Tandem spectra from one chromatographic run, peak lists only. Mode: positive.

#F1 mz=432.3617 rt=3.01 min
main peaks (>25%): m/z 228.1165,186.0585,184.0433,149.0782,123.0642,121.0522,109.0571,102.0070,95.0380,93.0217,69.0271,58.0253
other peaks (<25%): m/z 229.1250,199.0890,184.0799,183.0555,183.0216,158.0285,156.0486,155.1019,150.0807,140.0185,135.0651,127.0125,107.0357,100.0645,87.0511,86.0513,86.0151,85.0281,84.0346,81.0248,72.0354,67.0129,56.0097,55.0129

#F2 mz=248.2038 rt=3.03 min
main peaks (>25%): m/z 123.0633,109.0504,107.0347,95.0368,93.0210,91.0067,81.0230,69.0260,67.0099,55.0130
other peaks (<25%): m/z 213.0204,150.0326,147.0648,137.0773,135.0660,133.0480,132.0334,129.0148,124.0683,121.0476,119.0324,112.0251,110.0516,108.0368,105.0188,94.0269,93.9961,85.9561,82.0274,80.0085,79.0083,76.9935,68.0117,57.0266,56.0139,53.0012

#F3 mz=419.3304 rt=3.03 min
main peaks (>25%): m/z 170.0632
other peaks (<25%): m/z 171.0935,171.0662,149.0782,142.0686,142.0337,135.0654,123.0635,114.0409,109.0506,105.0191,97.0344,96.0331,95.0391,93.0214,70.0195,56.0095

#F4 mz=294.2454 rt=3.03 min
main peaks (>25%): m/z 149.0800,109.0513,107.0370,72.0372,69.0255,67.0099,55.0130
other peaks (<25%): m/z 205.1440,196.0570,167.0348,143.0315,137.0762,136.0620,135.0605,123.0693,122.0450,121.0505,110.0576,105.0180,98.0477,97.0526,96.0408,95.0362,93.0223,91.0050,90.0019,83.0389,81.0227,79.0100,76.9928,73.0395,68.9887,57.0280,57.0022,56.0074,53.0000

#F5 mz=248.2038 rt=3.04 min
main peaks (>25%): m/z 123.0674,109.0532,107.0364,95.0369,93.0232,91.0081,81.0253,79.0098,69.0290,67.0120,55.0143
other peaks (<25%): m/z 189.1064,151.0960,150.0433,149.0830,136.0707,135.0641,133.0501,124.0684,123.0305,122.9937,119.0345,110.0560,108.0444,105.0216,96.0437,94.0277,92.9674,83.0426,82.0250,80.0157,77.9949,76.9959,68.0135,66.0024,57.0283

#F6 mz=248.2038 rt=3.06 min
main peaks (>25%): m/z 135.0634,123.0654,109.0503,107.0356,105.0195,95.0375,93.0220,91.0067,81.0234,79.0090,69.0275,67.0120,55.0133
other peaks (<25%): m/z 191.0682,150.0833,149.0797,147.0611,143.0305,142.0245,136.0656,133.0493,125.0665,124.0710,122.0530,121.0499,119.0388,110.0536,108.0382,103.0073,96.0416,83.0379,82.0268,76.9924,68.9883,57.0284,56.0176

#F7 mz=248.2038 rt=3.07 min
main peaks (>25%): m/z 131.0322,123.0675,109.0513,107.0366,105.0211,95.0373,93.0219,91.0066,81.0244,79.0086,69.0252,67.0101,57.0278,55.0140
other peaks (<25%): m/z 149.0776,146.0470,135.0640,135.0309,134.0568,133.0505,132.0044,124.0714,121.0126,120.0376,119.0406,110.0080,108.0374,106.0216,100.0259,97.0539,96.0379,94.0250,82.0280,77.9938,76.9939,52.9992

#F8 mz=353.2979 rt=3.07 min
main peaks (>25%): m/z 149.0549,105.0211,93.0224
other peaks (<25%): m/z 270.1641,256.1260,202.1106,188.0854,158.0463,150.0815,150.0575,149.1033,149.0799,136.0701,135.0651,124.0056,123.0696,121.0516,120.0346,109.0521,107.0377,106.0253,97.0524,95.0379,94.0237,83.0385,81.0239,80.0104,79.0105,76.9938,72.0360,69.0266,68.0131,67.0113,57.0290,55.0157

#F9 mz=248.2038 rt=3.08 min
main peaks (>25%): m/z 133.0498,109.0528,107.0362,105.0212,95.0387,93.0224,91.0078,81.0251,79.0094,69.0272,67.0117,55.0132
other peaks (<25%): m/z 161.0789,152.0526,149.0780,147.0724,145.0090,135.0640,124.0690,123.0667,120.0377,119.0387,117.0204,110.0472,108.0387,107.0005,103.0055,94.0288,83.9970,80.9872,76.9946,72.0390,72.0015,70.0270,60.0019,57.0328

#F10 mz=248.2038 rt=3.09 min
main peaks (>25%): m/z 133.0501,107.0357,105.0206,93.0227,91.0083,81.0239,79.0095,67.0123,55.0143
other peaks (<25%): m/z 148.0584,147.0650,145.0516,134.0530,131.0317,129.0199,126.0335,124.0292,121.0490,119.0364,116.0134,110.0489,109.0551,106.0238,103.0054,96.0416,95.0389,94.0272,80.0072,77.9943,76.9924,72.0365,70.0201,69.0260,59.9995,57.0310,56.0191

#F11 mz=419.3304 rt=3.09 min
main peaks (>25%): m/z 170.0641,142.0347
other peaks (<25%): m/z 172.0720,171.0671,170.0360,149.0805,114.0393,111.0296,109.0518,102.0052,97.0369,96.0339,73.0211,70.0213

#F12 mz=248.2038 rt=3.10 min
main peaks (>25%): m/z 133.0507,119.0370,107.0378,105.0215,95.0377,93.0219,91.0075,81.0239,79.0088,72.0364,69.0272,67.0114,55.0143
other peaks (<25%): m/z 174.0706,149.0775,147.0656,147.0311,135.0629,134.0557,124.0639,123.0644,122.0574,121.0491,118.9991,110.0548,109.0527,108.0389,106.0234,96.0379,94.0277,83.0393,76.9940,70.0300,58.0240,57.0292,50.9829

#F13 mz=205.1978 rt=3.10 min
main peaks (>25%): m/z 93.0218,91.0075,81.0246,79.0106,76.9935,67.0116,64.9965,55.0145
other peaks (<25%): m/z 147.0676,121.0471,120.0418,119.0334,117.0197,107.0385,106.0246,105.0258,96.0451,95.0390,94.0253,92.0131,82.0248,81.9852,80.0134,77.9976,70.0292,69.0284,56.0158,52.9993,50.9846

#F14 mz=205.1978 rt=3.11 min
main peaks (>25%): m/z 95.0392,93.0222,91.0065,81.0237,79.0093,76.9939,67.0113,55.0138
other peaks (<25%): m/z 164.0860,147.0224,135.0626,133.0453,131.0308,119.0381,109.0519,107.0367,106.0356,105.0204,103.0033,96.0384,92.0102,82.0259,80.0112,77.9948,77.0928,69.0276,67.0978,64.9957,57.0338,53.0007

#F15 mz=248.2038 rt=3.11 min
main peaks (>25%): m/z 107.0370,105.0205,95.0379,93.0227,91.0067,81.0251,79.0091,72.0370,69.0263,67.0122,55.0143
other peaks (<25%): m/z 191.0750,176.0679,149.0797,149.0415,148.0584,148.0398,145.0468,137.0683,135.0630,133.0474,133.0175,124.0711,123.0653,121.0510,109.0516,108.0362,97.0545,96.0398,94.0269,76.9937,73.0418,60.0017,58.0317,57.0292,52.9999

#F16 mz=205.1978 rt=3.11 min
main peaks (>25%): m/z 105.0205,93.0241,91.0070,81.0260,80.0117,79.0103,76.9948,67.0127,55.0150
other peaks (<25%): m/z 178.0261,147.0657,141.0155,121.0702,121.0506,108.0359,107.0306,106.0231,95.0381,92.0127,82.0248,69.0267,68.0162,66.0088,64.9989,56.0176,53.0002,50.9837

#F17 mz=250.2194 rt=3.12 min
main peaks (>25%): m/z 107.0361,95.0381,72.0375,69.0263,67.0124,55.0152
other peaks (<25%): m/z 207.1010,193.0302,192.0809,135.0660,131.0403,124.0677,123.0646,122.0504,121.0505,109.0495,108.0400,105.0203,100.0273,97.0537,96.0424,94.0258,93.0231,92.0125,91.0072,85.0532,81.0247,79.0099,78.9755,78.0007,76.9932,73.0371,68.0151,57.9866,57.0298,52.9986

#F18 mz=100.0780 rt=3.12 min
main peaks (>25%): m/z 57.0175,56.0088,55.0161
other peaks (<25%): m/z 70.0215

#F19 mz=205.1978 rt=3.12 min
main peaks (>25%): m/z 93.0220,91.0067,81.0249,79.0096,76.9939,67.0115,55.0146
other peaks (<25%): m/z 175.0580,147.0665,123.0685,119.0352,108.0408,107.0338,106.0248,105.0210,103.0059,95.0390,94.0295,93.0593,92.0101,82.0247,69.0269,68.0139,64.9979,57.0310,53.0004,49.9753

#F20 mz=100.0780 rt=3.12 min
main peaks (>25%): m/z 57.0155,56.0079,55.0153
other peaks (<25%): m/z 56.1054

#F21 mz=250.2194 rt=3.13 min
main peaks (>25%): m/z 109.0511,107.0363,95.0365,93.0232,81.0229,79.0082,72.0363,67.0110,55.0135
other peaks (<25%): m/z 208.1068,190.1006,174.0719,165.0915,149.0814,147.0575,136.0652,135.0676,123.0652,121.0506,110.0532,108.0355,106.0210,100.0270,97.0533,96.0408,91.0063,82.0304,80.0129,76.9914,73.0415,71.0406,69.0255,58.0225,57.0278,57.0160,56.0161

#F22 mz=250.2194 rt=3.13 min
main peaks (>25%): m/z 107.0366,95.0382,93.0230,81.0241,69.0267,55.0144
other peaks (<25%): m/z 150.0798,149.0810,124.0730,123.0646,121.0513,109.0503,106.0211,105.0232,104.0579,100.0277,97.0536,96.0411,95.0044,92.0139,91.0093,83.0401,83.0048,82.0276,79.0063,77.9943,76.9930,72.0378,71.9478,70.0272,67.0121,57.9868,57.0305,57.0132,56.0168,52.9994

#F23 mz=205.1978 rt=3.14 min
main peaks (>25%): m/z 107.0331,93.0229,91.0067,81.0249,79.0086,76.9936,67.0109,64.9949,55.0141
other peaks (<25%): m/z 159.0602,149.0777,137.0047,119.0346,109.0514,108.0426,105.0204,94.0250,92.0140,83.0397,82.0274,77.9995,69.0249,68.0129,65.9999,57.0283,56.0173,50.9830

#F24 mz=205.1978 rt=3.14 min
main peaks (>25%): m/z 105.0202,93.0224,91.0084,81.0232,79.0088,76.9939,69.0259,67.0106,55.0139
other peaks (<25%): m/z 150.0842,133.0493,121.0509,120.0365,115.0061,108.0450,107.0363,95.0403,92.0134,83.0369,82.0236,77.9947,77.0865,68.0156,64.9954,56.0181

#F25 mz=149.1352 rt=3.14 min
main peaks (>25%): m/z 91.0063,76.9943,67.0121,55.0146,50.9828
other peaks (<25%): m/z 106.0157,105.0211,103.0029,95.0403,93.0230,92.0078,81.0249,80.0104,79.0105,77.9945,77.0301,69.0289,68.0142,64.9974,58.9091,53.9913,52.9998,49.9749

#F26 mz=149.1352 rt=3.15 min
main peaks (>25%): m/z 91.0084,79.0087,76.9933,64.9953
other peaks (<25%): m/z 108.0425,103.0084,93.0223,92.0090,81.0237,80.0164,77.9950,67.0110,66.0046,62.9831,55.0136,52.9990,51.9872,50.9861

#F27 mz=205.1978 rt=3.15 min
main peaks (>25%): m/z 107.0359,93.0211,91.0071,81.0233,79.0093,76.9926,67.0105,56.0170,55.0141
other peaks (<25%): m/z 148.0618,145.0483,106.0297,105.0211,95.0392,94.0239,92.0125,83.0405,80.0103,77.9989,70.0347,69.0247,68.0049,64.9928,56.0067,52.9995

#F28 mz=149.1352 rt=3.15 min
main peaks (>25%): m/z 91.0071,76.9943,55.0142
other peaks (<25%): m/z 108.0281,106.0236,105.0190,93.0271,81.0234,79.0104,77.9990,69.0268,65.9978,64.9981,52.9971,50.9839

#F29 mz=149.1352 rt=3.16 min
main peaks (>25%): m/z 91.0070,76.9949
other peaks (<25%): m/z 119.0380,107.0430,105.0179,93.0221,81.0217,79.0113,77.9988,67.0106,65.9983,64.9951,55.0151,52.9977,51.9877,50.9848

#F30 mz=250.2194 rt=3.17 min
main peaks (>25%): m/z 149.0786,126.0395,123.0676,121.0481,109.0530,95.0364,93.0213,91.0056,81.0238,79.0081,69.0269,67.0097,57.0293,55.0139
other peaks (<25%): m/z 194.0154,174.0686,148.0615,135.0617,134.0471,119.0351,111.0594,110.0575,108.0300,107.0374,105.0198,100.0254,94.0268,76.9953,72.9845,72.0351,70.0323,57.9863,52.9974,50.9823

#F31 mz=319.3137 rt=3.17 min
main peaks (>25%): m/z 115.0732,107.0353,93.0230,67.0100
other peaks (<25%): m/z 190.1047,159.0648,149.0777,148.0567,136.0732,135.0641,123.0632,121.0498,120.9793,119.0369,116.0810,110.0522,109.0499,108.0381,105.0189,98.0513,97.0511,96.0409,95.0373,94.0299,91.0052,88.0270,86.0499,83.0362,81.0247,79.0080,76.9933,72.0372,71.0429,69.0261,56.0068,55.0132

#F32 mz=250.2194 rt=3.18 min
main peaks (>25%): m/z 135.0635,109.0494,107.0354,93.0215,82.0266,81.0230,72.0367,69.0269,67.0113,55.0139
other peaks (<25%): m/z 232.1451,192.9870,190.1096,150.0800,149.0763,145.0337,133.0570,121.0455,119.0307,109.1469,109.0174,108.0377,105.0182,100.0261,97.0519,96.0381,95.0377,92.0137,91.0044,82.0142,77.9970,76.9921,68.0100,67.0200,57.0288,56.0134

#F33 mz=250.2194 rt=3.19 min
main peaks (>25%): m/z 107.0359,95.0359,91.0079,81.0240,67.0097,55.0130
other peaks (<25%): m/z 167.9712,161.0813,154.0201,151.0039,149.0806,135.9998,135.0638,123.0682,122.0533,121.0490,110.0592,110.0093,109.0511,108.0385,106.0209,105.0215,100.0309,97.0534,94.0215,93.0202,83.0371,82.0257,81.9811,79.0091,76.9931,70.0190,69.0262,64.9946,53.9921,52.9973

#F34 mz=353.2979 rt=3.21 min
main peaks (>25%): m/z 149.0550,105.0214
other peaks (<25%): m/z 342.7739,232.1507,230.1130,216.1342,211.0806,203.0933,190.1051,183.0595,171.0500,150.0795,150.0579,135.0659,134.0080,131.0303,123.0664,121.0499,110.0549,109.0505,107.0361,106.0258,103.0079,95.0399,93.0219,83.0371,82.0276,81.9684,81.0246,80.0041,79.0094,72.9817,72.0387,69.0265,67.0121,55.0122

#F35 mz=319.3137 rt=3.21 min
main peaks (>25%): m/z 123.0664,115.0730,107.0366,93.0210,81.0235,79.0074
other peaks (<25%): m/z 213.1090,169.1138,150.0848,149.0778,141.9950,136.0701,135.0649,129.0157,127.0692,124.0718,122.0551,121.0512,116.0756,109.0539,108.0386,105.0188,98.0466,96.0374,95.0396,94.0254,85.0300,82.0306,72.0353,71.0441,70.0297,69.0271,67.0129,59.0203,58.0256,55.0144

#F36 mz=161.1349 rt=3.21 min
main peaks (>25%): m/z 117.0220,91.0067,79.0090,76.9944,64.9977,55.0148
other peaks (<25%): m/z 155.0518,145.0172,132.0331,131.0508,131.0354,130.9989,128.0161,119.0338,118.0261,116.0060,115.0084,107.0334,106.0284,105.0216,104.0094,103.0065,101.9969,92.0507,92.0130,87.9775,81.0230,77.9990,70.9685,67.0107,58.0251,56.0172,53.9917,52.9997,51.9901,50.9828

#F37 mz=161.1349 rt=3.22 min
main peaks (>25%): m/z 115.0042,105.0204,103.0050,91.0068,81.0235,79.0088,77.9983,76.9931,55.0140
other peaks (<25%): m/z 145.0164,131.9980,131.0340,129.0200,119.0308,118.0219,117.0186,116.0159,104.0045,92.0166,88.9905,80.0160,80.0008,70.0278,67.0094,66.0027,64.9952,58.0259,54.9763,54.0037,52.9970,51.9904,50.9821

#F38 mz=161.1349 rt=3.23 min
main peaks (>25%): m/z 105.0224,91.0063,79.0080,76.9940,53.0001
other peaks (<25%): m/z 158.0367,133.0491,132.9990,132.0335,131.0318,130.9968,130.0304,128.0045,119.0307,117.0213,116.0099,115.0055,106.0159,104.0124,103.0049,101.8962,92.0083,87.9724,81.0238,80.0162,77.9976,67.0104,66.0032,64.9945,58.0202,55.0121,50.9848,50.9423

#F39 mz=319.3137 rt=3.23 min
main peaks (>25%): m/z 135.0666,123.0668,115.0732,95.0377,93.0221,81.0243,71.0407
other peaks (<25%): m/z 264.0719,239.8865,217.0470,149.0818,137.0676,136.0723,132.0425,124.0677,122.0608,122.0460,121.0545,119.0352,116.0726,109.0531,108.0391,107.0343,106.0215,105.0194,97.0408,96.0455,95.9964,94.0226,92.0079,82.0220,79.0082,72.0431,69.0298,67.0091,55.0140

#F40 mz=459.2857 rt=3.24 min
main peaks (>25%): m/z 431.1992,401.2217,291.1338,273.1462,239.0884,210.0181,185.0367,181.9870,168.0467,166.0309,165.9982,124.0605,121.0216,119.9894,107.0351,105.0228,81.0233,70.0213,68.0044
other peaks (<25%): m/z 402.2275,295.0734,256.1138,252.0768,244.0938,241.0766,211.0913,167.0255,156.0278,150.0415,139.0677,121.0472,112.0622,109.9871,101.0059,96.0370,94.0126

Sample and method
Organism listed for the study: Marine sponges, algae and tunicates
Study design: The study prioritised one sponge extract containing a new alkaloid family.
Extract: n-BuOH partition of EtOH extract
Material: marine sponge n-BuOH extract
Method: UPLC-QTOF MS/MS, Agilent 6545
Dataset: Marine Specimens Lab
